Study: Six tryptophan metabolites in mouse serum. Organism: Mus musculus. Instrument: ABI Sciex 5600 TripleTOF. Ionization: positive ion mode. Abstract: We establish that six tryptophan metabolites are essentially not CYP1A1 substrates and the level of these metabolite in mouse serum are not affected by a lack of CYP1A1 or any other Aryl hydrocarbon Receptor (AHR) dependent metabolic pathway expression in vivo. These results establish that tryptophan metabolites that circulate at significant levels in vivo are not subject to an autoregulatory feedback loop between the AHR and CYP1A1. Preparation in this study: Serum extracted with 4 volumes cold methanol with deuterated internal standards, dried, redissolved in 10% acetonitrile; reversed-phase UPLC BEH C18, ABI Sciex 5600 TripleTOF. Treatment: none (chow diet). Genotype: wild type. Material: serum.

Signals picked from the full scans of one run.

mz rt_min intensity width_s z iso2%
577.353 11.87 3.1e2 8 - -
207.137 11.87 2.9e2 16 - -
331.205 11.87 2.6e2 13 - -
452.791 11.87 1.9e2 16 - -
293.176 11.87 1.3e2 26 - -
150.128 11.87 9.3e1 10 - -
252.159 11.87 9.2e1 39 - -
279.156 11.92 6.3e2 10 - -
305.172 11.96 4.7e2 10 - -
462.267 11.96 1.4e2 26 - -
433.759 11.96 9.1e1 16 - -
267.157 12.00 1.0e3 10 - -
313.140 12.00 1.2e2 52 - -
261.146 12.04 8.2e2 18 - -
342.264 12.04 6.5e2 13 - -
221.152 12.04 5.3e2 18 - -
239.162 12.04 3.4e2 28 - -
543.324 12.04 3.3e2 16 - -
383.182 12.04 2.3e2 18 - -
473.326 12.09 1.4e3 8 1 -
371.256 12.09 9.4e2 16 - -
520.335 12.09 7.1e2 21 - -
497.320 12.09 4.4e2 18 - -
303.155 12.09 4.1e2 16 - -
335.124 12.09 3.4e2 26 - -
413.259 12.09 3.3e2 16 - -
565.338 12.09 3.0e2 10 - -
499.297 12.09 3.0e2 23 - -
369.187 12.09 2.8e2 18 - -
289.139 12.09 2.4e2 16 - -
128.956 12.09 2.1e2 23 - -
244.191 12.09 2.0e2 28 - -
195.101 12.09 1.7e2 23 - -
357.278 12.13 8.5e2 8 - -
534.315 12.13 8.5e2 10 - -
521.338 12.13 4.6e2 36 1 -
622.303 12.13 1.9e2 23 - -
117.934 12.13 1.4e2 83 - -
366.137 12.17 3.8e2 10 - -
475.341 12.17 3.1e2 10 - -
266.172 12.17 2.7e2 34 - -
237.184 12.17 2.2e2 18 - -
263.161 12.17 2.1e2 18 - -
295.149 12.17 2.0e2 28 - -
323.182 12.22 1.4e3 10 1 -
301.201 12.22 5.7e2 21 - -
283.189 12.22 4.6e2 13 - -
291.156 12.22 3.8e2 16 - -
275.163 12.22 2.4e2 23 - -
319.226 12.22 2.4e2 16 - -
353.236 12.22 2.0e2 34 - -
381.189 12.22 1.5e2 21 - -
249.146 12.22 1.2e2 23 - -
78.998 12.22 1.1e2 31 - -
423.198 12.26 1.3e3 16 1 -
229.143 12.26 7.7e2 16 - -
455.224 12.26 7.7e2 16 - -
401.216 12.26 6.3e2 21 - -
375.174 12.26 3.8e2 10 - -
503.325 12.26 8.1e1 31 - -
253.142 12.30 8.9e2 16 - -
397.219 12.30 6.0e2 13 - -
365.193 12.30 4.6e2 39 - -
149.022 12.30 3.8e2 13 - -
357.226 12.35 3.7e2 10 - -
497.271 12.35 2.7e2 26 - -
263.164 12.35 2.0e2 10 - -
186.221 12.35 1.8e2 47 - -
495.815 12.35 1.5e2 16 - -
619.283 12.35 1.4e2 21 - -
485.233 12.39 1.0e3 8 - -
528.321 12.39 8.3e2 16 - -
293.171 12.39 6.6e2 26 - -
233.114 12.39 6.5e2 13 - -
840.286 12.39 5.8e2 8 - -
495.313 12.39 5.6e2 23 - -
572.346 12.39 4.2e2 13 - -
369.225 12.39 3.8e2 23 - -
440.262 12.39 3.7e2 10 - -
484.291 12.39 3.6e2 28 - -
173.079 12.39 3.0e2 36 - -
265.176 12.39 2.8e2 18 - -
348.200 12.39 2.8e2 16 - -
55.008 12.39 2.2e2 52 - -
415.771 12.39 2.0e2 23 - -
304.173 12.39 2.0e2 16 - -
139.111 12.39 1.8e2 23 - -
337.163 12.39 1.4e2 21 - -
98.000 12.39 1.1e2 31 - -
550.330 12.43 2.3e2 26 - -
237.148 12.48 1.2e3 13 - -
347.180 12.48 9.5e2 18 - -
387.178 12.48 7.3e2 10 - -
506.301 12.48 2.4e2 26 - -
211.170 12.48 2.1e2 18 - -
594.372 12.48 1.4e2 26 - -
193.158 12.48 1.3e2 10 - -
457.330 12.52 1.2e3 10 - -
438.216 12.52 8.9e2 13 - -
271.191 12.52 6.6e2 18 - -
464.282 12.52 6.0e2 44 1 -
307.262 12.52 5.8e2 47 - -
395.235 12.52 5.2e2 10 - -
469.239 12.52 3.6e2 8 - -
235.167 12.52 3.6e2 18 - -
459.299 12.52 3.0e2 23 - -
333.207 12.52 2.5e2 18 - -
523.294 12.52 1.8e2 13 - -
115.963 12.52 1.6e2 26 - -
100.956 12.52 1.5e2 21 - -
277.178 12.56 6.1e2 10 - -
377.230 12.56 4.9e2 16 - -
263.162 12.61 2.7e2 16 - -
463.307 12.65 1.1e3 18 - -
480.278 12.65 2.4e2 18 - -
373.217 12.65 2.3e2 31 - -
425.213 12.69 1.3e3 10 - -
353.156 12.69 7.9e2 75 - -
836.668 12.69 6.9e2 18 - -
433.245 12.69 5.9e2 21 - -
430.250 12.69 5.5e2 26 - -
535.324 12.69 5.0e2 26 - -
305.172 12.69 4.4e2 31 - -
171.101 12.69 4.4e2 21 - -
221.153 12.69 4.1e2 16 - -
603.290 12.69 4.0e2 18 - -
487.301 12.69 3.7e2 34 - -
311.218 12.69 3.6e2 13 - -
393.226 12.69 3.1e2 28 - -
249.183 12.69 3.0e2 18 - -
566.320 12.74 1.3e3 13 - -
319.188 12.74 8.6e2 16 - -
337.197 12.74 4.3e2 34 - -
438.312 12.74 3.2e2 21 - -
389.252 12.74 2.5e2 26 - -
275.161 12.74 2.2e2 21 - -
143.958 12.74 1.8e2 34 - -
451.229 12.78 1.2e3 10 - -
432.246 12.78 9.6e2 23 - -
335.219 12.78 6.5e2 26 - -
794.590 12.78 5.2e2 13 - -
398.840 12.78 4.7e2 21 - -
769.575 12.78 4.1e2 18 - -
223.169 12.78 4.1e2 21 - -
511.285 12.78 3.5e2 31 - -
489.320 12.78 3.2e2 13 - -
362.289 12.82 1.4e3 8 - -
291.157 12.82 3.7e2 13 - -
310.129 12.82 2.9e2 13 - -
78.998 12.82 2.4e2 16 - -
241.141 12.86 1.2e3 8 - -
449.324 12.86 7.0e2 13 - -
421.256 12.86 4.8e2 23 - -
435.301 12.86 4.4e2 8 - -
549.361 12.86 4.0e2 10 - -
479.297 12.86 3.9e2 26 - -
471.307 12.86 3.4e2 26 - -
928.474 12.91 6.8e2 18 - -
482.291 12.91 3.8e2 23 - -
60.044 12.91 2.5e2 98 - -
563.350 12.95 1.4e3 13 - -
769.555 12.95 5.0e2 21 - -
779.540 12.95 4.5e2 16 - -
685.434 12.95 3.6e2 10 - -
776.573 12.95 3.6e2 13 - -
844.520 12.99 7.5e2 13 1 -
124.964 12.99 7.3e2 88 - -
399.264 12.99 6.0e2 36 - -
265.178 12.99 5.8e2 36 - -
409.248 12.99 4.8e2 23 - -
746.566 12.99 4.3e2 34 - -
124.086 12.99 3.0e2 57 - -
410.761 12.99 2.7e2 21 - -
69.993 12.99 2.1e2 54 - -
295.190 13.04 1.2e3 16 - -
790.567 13.04 1.0e3 26 - -
860.494 13.04 4.5e2 18 - -
781.052 13.04 4.1e2 26 - -
880.469 13.04 2.9e2 23 - -
804.004 13.08 7.9e2 26 - -
473.322 13.08 7.4e2 39 - -
307.187 13.08 5.0e2 31 - -
320.164 13.08 3.3e2 52 - -
98.961 13.08 2.9e2 49 - -
778.534 13.12 1.4e3 36 - -
829.058 13.12 6.1e2 23 - -
504.346 13.12 4.7e2 23 - -
351.216 13.12 3.2e2 23 - -
824.573 13.17 4.7e2 18 - -
792.585 13.21 9.0e2 26 - -
788.026 13.21 7.5e2 21 - -
787.535 13.21 6.9e2 13 - -
836.669 13.21 4.6e2 23 - -
787.664 13.25 8.5e2 31 - -
122.096 13.25 6.3e2 80 - -
637.399 13.25 5.6e2 18 - -
856.577 13.25 5.3e2 16 - -
770.564 13.30 1.0e3 21 - -
835.593 13.30 9.0e2 16 - -
480.306 13.30 7.0e2 16 - -
